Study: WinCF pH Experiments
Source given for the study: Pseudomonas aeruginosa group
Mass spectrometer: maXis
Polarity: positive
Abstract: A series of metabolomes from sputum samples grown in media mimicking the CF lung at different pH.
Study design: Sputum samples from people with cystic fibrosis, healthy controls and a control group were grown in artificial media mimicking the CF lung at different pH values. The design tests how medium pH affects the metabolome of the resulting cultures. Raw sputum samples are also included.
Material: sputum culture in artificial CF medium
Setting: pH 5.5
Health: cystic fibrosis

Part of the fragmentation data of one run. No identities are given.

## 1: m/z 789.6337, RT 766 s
153.1680 = 15
184.0740 = 64
309.2829 = 21
494.5676 = 100
495.5724 = 25
510.5597 = 52
522.6015 = 17
617.5164 = 15
787.6122 = 39
789.6280 = 67

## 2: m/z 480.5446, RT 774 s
194.0608 = 5
198.2142 = 5
254.2817 = 10
258.2792 = 5
362.1237 = 5
411.0302 = 5
449.6960 = 5
462.4734 = 6
464.5204 = 5
480.5453 = 100

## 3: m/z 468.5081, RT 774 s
226.2632 = 15
243.2540 = 13
254.2796 = 16
268.3018 = 17
296.3332 = 18
325.2245 = 12
375.2951 = 15
451.5019 = 17
466.5271 = 100
468.5080 = 70

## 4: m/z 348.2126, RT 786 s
124.0884 = 24
148.0859 = 49
167.1023 = 13
189.9609 = 13
200.0894 = 13
206.1402 = 37
230.1404 = 100
231.1444 = 32
231.1820 = 13
248.1522 = 18

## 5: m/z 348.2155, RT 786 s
145.1001 = 7
148.0865 = 40
148.1254 = 8
153.1042 = 7
206.1365 = 10
215.1499 = 7
230.1373 = 100
231.1424 = 12
233.1010 = 7
292.1080 = 9

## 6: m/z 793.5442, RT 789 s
90.9852 = 9
184.0718 = 100
185.0747 = 14
226.9466 = 9
494.5658 = 13
666.4786 = 21
725.5591 = 27
726.5729 = 13
727.5645 = 17
734.5598 = 10

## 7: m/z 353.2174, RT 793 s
107.0894 = 15
124.0841 = 30
124.9981 = 34
148.0873 = 59
184.0701 = 81
230.1386 = 100
231.1405 = 37
264.2677 = 71
265.2767 = 15
266.1666 = 16

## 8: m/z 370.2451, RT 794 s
124.0878 = 100
125.0808 = 14
133.0376 = 17
148.0937 = 13
150.0693 = 15
164.9284 = 13
165.1127 = 14
186.9103 = 25
216.9786 = 15
268.0840 = 13

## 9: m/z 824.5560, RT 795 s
105.0895 = 21
122.9251 = 17
184.0743 = 100
184.1166 = 15
204.0864 = 29
212.1311 = 17
264.2635 = 24
564.5332 = 73
565.5417 = 35
566.5576 = 21

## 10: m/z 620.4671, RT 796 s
115.0340 = 34
123.1169 = 36
184.0653 = 33
197.0478 = 33
198.1375 = 45
238.9135 = 36
264.2725 = 57
271.2267 = 100
307.2054 = 35
479.4729 = 35

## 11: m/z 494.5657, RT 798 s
124.0878 = 20
184.0772 = 11
196.8778 = 9
214.9197 = 11
250.9365 = 14
264.2800 = 10
329.0096 = 9
410.1720 = 10
411.9130 = 10
494.5667 = 100

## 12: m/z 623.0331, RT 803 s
184.0783 = 70
381.0723 = 70
413.9796 = 77
424.7502 = 76
429.1779 = 73
469.1383 = 73
540.0010 = 100
552.3184 = 71
572.3651 = 86
623.0302 = 78
